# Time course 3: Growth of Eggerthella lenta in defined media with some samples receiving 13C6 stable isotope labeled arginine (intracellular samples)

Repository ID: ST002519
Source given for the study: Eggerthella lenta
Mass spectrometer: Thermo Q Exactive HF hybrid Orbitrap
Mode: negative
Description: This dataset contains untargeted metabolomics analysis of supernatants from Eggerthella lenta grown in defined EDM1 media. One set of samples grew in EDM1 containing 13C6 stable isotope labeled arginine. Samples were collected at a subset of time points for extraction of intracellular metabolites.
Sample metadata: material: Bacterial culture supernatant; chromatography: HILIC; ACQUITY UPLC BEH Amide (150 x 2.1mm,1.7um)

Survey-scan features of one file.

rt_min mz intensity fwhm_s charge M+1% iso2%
1.23 149.9132 1.6e4 4 - - -
1.24 212.0201 4.5e4 4 - - -
1.24 63.9926 4.3e4 8 - - -
1.24 231.8695 3.8e4 10 - - -
1.24 190.9390 3.6e4 7 - - -
1.24 321.8724 3.6e4 6 - - -
1.24 124.8912 2.5e4 6 - - -
1.24 243.1000 2.2e4 4 - - -
1.24 161.0567 1.9e4 3 - - -
1.24 122.9756 1.6e4 8 - - -
1.24 102.9569 1.5e4 16 - - -
1.25 294.8308 1.6e4 14 - - -
1.27 136.8632 2.4e5 37 - - -
1.27 164.0718 2.1e5 16 1 9 -
1.27 164.8361 1.7e5 4 - - -
1.27 230.9669 6.8e4 58 - - -
1.27 126.8810 4.9e4 6 - - -
1.27 158.8467 4.6e4 4 - - -
1.27 247.9455 4.5e4 5 - - -
1.27 91.0204 4.2e4 6 - - -
1.27 218.9428 3.9e4 2 - - -
1.27 110.9758 3.8e4 11 - - -
1.27 211.0976 3.4e4 4 - - -
1.27 128.8781 3.3e4 4 - - -
1.27 212.0657 2.9e4 9 - - -
1.27 112.0405 2.9e4 6 - - -
1.27 119.9470 2.9e4 9 - - -
1.27 94.9807 2.4e4 7 - - -
1.27 116.9528 1.9e4 6 - - -
1.27 125.0356 1.5e4 13 - - -
1.27 201.8023 1.4e4 9 - - -
1.28 228.9698 2.1e5 20 - - -
1.28 292.9556 1.3e5 2 - - -
1.28 170.8709 8.6e4 18 - - -
1.28 394.9094 7.9e4 2 - - -
1.28 302.9844 7.1e4 3 - - -
1.28 203.9368 6.1e4 8 - - -
1.28 221.9029 5.3e4 30 - - -
1.28 172.8679 5.3e4 26 - - -
1.28 190.8886 5.1e4 3 - - -
1.28 212.1297 4.7e4 5 - - -
1.28 185.9474 4.5e4 19 - - -
1.28 396.9059 4.4e4 2 - - -
1.28 212.0168 4.1e4 16 - - -
1.28 356.1717 3.3e4 5 - - -
1.28 326.0369 3.0e4 6 - - -
1.28 212.0872 2.9e4 18 - - -
1.28 354.0318 2.8e4 7 - - -
1.28 234.8560 2.6e4 11 - - -
1.28 171.0663 2.3e4 7 - - -
1.28 189.9404 2.2e4 10 - - -
1.28 142.9443 1.9e4 30 - - -
1.28 189.8891 1.9e4 9 - - -
1.28 143.9520 1.9e4 30 - - -
1.28 186.8882 1.8e4 5 - - -
1.28 135.9710 1.6e4 12 - - -
1.28 177.9132 1.6e4 25 - - -
1.28 249.9425 1.4e4 6 - - -
1.29 213.9640 1.7e5 3 - - -
1.29 245.1396 1.3e5 3 - - -
1.29 231.9982 3.6e4 11 - - -
1.29 270.2077 2.4e4 4 - - -
1.29 231.9210 2.0e4 10 - - -
1.30 159.1028 5.0e4 3 - - -
1.30 311.1691 2.6e4 5 - - -
1.30 250.9202 1.4e4 12 - - -
1.31 229.1447 1.3e5 2 - - -
1.31 134.8947 6.4e4 9 - - -
1.31 227.0928 4.9e4 3 - - -
1.31 142.9290 3.1e4 24 - - -
1.31 117.9192 2.6e4 14 - - -
1.31 309.8596 1.8e4 6 - - -
1.31 347.8726 1.7e4 15 - - -
1.31 189.9458 1.5e4 19 - - -
1.32 143.0714 4.1e4 3 - - -
1.32 91.0003 2.2e4 7 - - -
1.34 215.1290 1.1e5 2 - - -
1.34 299.8664 4.2e4 25 - - -
1.34 127.0402 2.0e4 3 - - -
1.34 192.9003 1.9e4 8 - - -
1.34 155.8658 1.5e4 6 - - -
1.34 171.8316 1.3e4 6 - - -
1.35 305.1720 5.6e4 2 - - -
1.35 232.8590 3.0e4 14 - - -
1.36 145.9237 6.9e4 25 - - -
1.36 145.0871 3.2e4 4 - - -
1.36 164.0355 1.4e4 51 - - -
1.36 168.9895 1.3e4 8 - - -
1.37 215.8686 1.8e5 8 - - -
1.37 227.0716 1.6e5 4 - - -
1.37 125.8731 5.1e4 9 - - -
1.37 226.9093 5.1e4 22 - - -
1.37 113.9263 4.5e4 22 - - -
1.37 127.8703 2.8e4 27 - - -
1.37 119.9075 2.2e4 7 - - -
1.37 91.0004 2.1e4 11 - - -
1.37 269.8452 1.8e4 15 - - -
1.37 182.9195 1.6e4 23 - - -
1.37 321.9038 1.6e4 8 - - -
1.37 143.9389 1.4e4 8 - - -
1.37 274.8903 1.4e4 8 - - -
1.39 265.8512 1.5e5 8 - - -
1.39 225.8975 1.3e5 8 - - -
1.39 201.1133 1.0e5 3 - - -
1.39 267.8482 9.1e4 9 - - -
1.39 261.8927 8.2e4 24 - - -
1.39 221.8426 7.5e4 10 - - -
1.39 163.8975 7.3e4 9 - - -
1.39 315.8336 7.0e4 49 - - -
1.39 317.8305 5.7e4 10 - - -
1.39 263.8897 5.7e4 21 - - -
1.39 129.9364 4.5e4 10 - - -
1.39 229.8744 4.5e4 8 - - -
1.39 227.8946 3.9e4 10 - - -
1.39 231.9960 3.8e4 19 - - -
1.39 174.9263 3.4e4 10 - - -
1.39 242.8878 3.3e4 8 - - -
1.39 315.8933 2.1e4 17 - - -
1.39 365.8495 2.0e4 7 - - -
1.39 292.8702 1.9e4 22 - - -
1.39 271.8352 1.5e4 7 - - -
1.39 193.9268 1.3e4 9 - - -
1.39 482.7901 1.3e4 5 - - -
1.40 217.8657 1.2e5 8 - - -
1.40 219.8456 1.1e5 10 - - -
1.40 299.9193 9.8e4 44 1 13 -
1.40 275.8800 5.5e4 10 - - -
1.40 181.0507 5.2e4 4 - - -
1.40 326.8304 2.0e4 22 - - -
1.40 213.1134 1.9e4 3 - - -
1.40 219.8626 1.8e4 10 - - -
1.40 223.9085 1.6e4 8 - - -
1.40 244.8846 1.3e4 7 - - -
1.41 205.8398 1.0e5 8 - - -
1.41 207.8370 9.7e4 9 - - -
1.41 81.0346 3.4e4 3 - - -
1.41 209.8340 3.2e4 10 - - -
1.41 277.8769 2.3e4 7 - - -
1.41 238.8584 1.6e4 33 - - -
1.41 147.9270 1.5e4 9 - - -
1.41 136.8933 1.4e4 23 - - -
1.42 118.0510 1.9e5 27 - - -
1.42 386.8416 4.8e4 23 - - -
1.42 340.8370 2.6e4 35 - - -
1.42 226.8243 1.5e4 20 - - -
1.42 182.9887 1.5e4 68 - - -
1.44 214.1451 2.1e5 4 1 10 -
1.44 190.9761 4.0e4 25 - - -
1.44 113.0073 3.8e4 11 - - -
1.44 125.0972 3.5e4 4 - - -
1.44 115.9434 1.5e4 18 - - -
1.44 207.0512 1.4e4 22 - - -
1.45 313.8790 1.1e5 3 - - -
1.45 373.8901 3.0e4 3 - - -
1.46 311.8820 1.4e5 3 - - -
1.46 235.0015 7.7e4 3 - - -
1.46 151.0401 7.0e4 7 - - -
1.46 279.9682 5.1e4 3 - - -
1.46 152.9961 4.9e4 4 - - -
1.46 315.8759 3.7e4 3 - - -
1.46 287.0227 3.0e4 3 - - -
1.46 340.8551 2.2e4 20 - - -
1.46 323.9080 2.1e4 3 - - -
1.46 231.0125 2.1e4 5 - - -
1.46 154.9931 1.7e4 3 - - -
1.46 254.1399 1.7e4 7 - - -
1.46 243.0446 1.6e4 3 - - -
1.47 137.0245 2.4e5 9 1 8 -
1.47 240.0282 2.4e5 6 - - -
1.47 99.9259 2.0e5 7 - - -
1.47 116.9209 8.1e4 16 - - -
1.47 242.0253 7.2e4 6 - - -
1.47 197.9633 2.8e4 20 - - -
1.47 353.8492 2.5e4 16 - - -
1.47 93.0346 2.3e4 3 - - -
1.47 328.9167 2.2e4 5 - - -
1.47 251.0602 1.9e4 3 - - -
1.47 113.0090 1.9e4 12 - - -
1.47 126.0197 1.8e4 15 - - -
1.47 350.8683 1.7e4 37 - - -
1.47 189.9212 1.7e4 6 - - -
1.47 146.9446 1.6e4 14 - - -
1.47 205.0547 1.5e4 4 - - -
1.48 157.0507 2.1e5 4 1 10 -
1.48 318.0445 1.5e5 6 - - -
1.48 156.0303 4.7e4 6 - - -
1.48 236.9298 3.5e4 41 - - -
1.48 113.0609 3.3e4 4 - - -
1.48 134.8947 3.1e4 11 - - -
1.48 173.0286 1.7e4 6 - - -
1.48 498.7849 1.6e4 28 - - -
1.48 119.9076 1.5e4 10 - - -
1.48 333.8388 1.4e4 17 - - -
1.49 131.0543 1.9e4 29 - - -
1.51 200.1294 9.2e4 3 - - -
1.51 107.0502 2.5e4 6 - - -
1.52 138.0561 1.7e5 3 - - -
1.52 154.0147 1.6e5 6 - - -
1.52 250.0570 1.1e5 7 - - -
1.52 144.0303 8.8e4 6 - - -
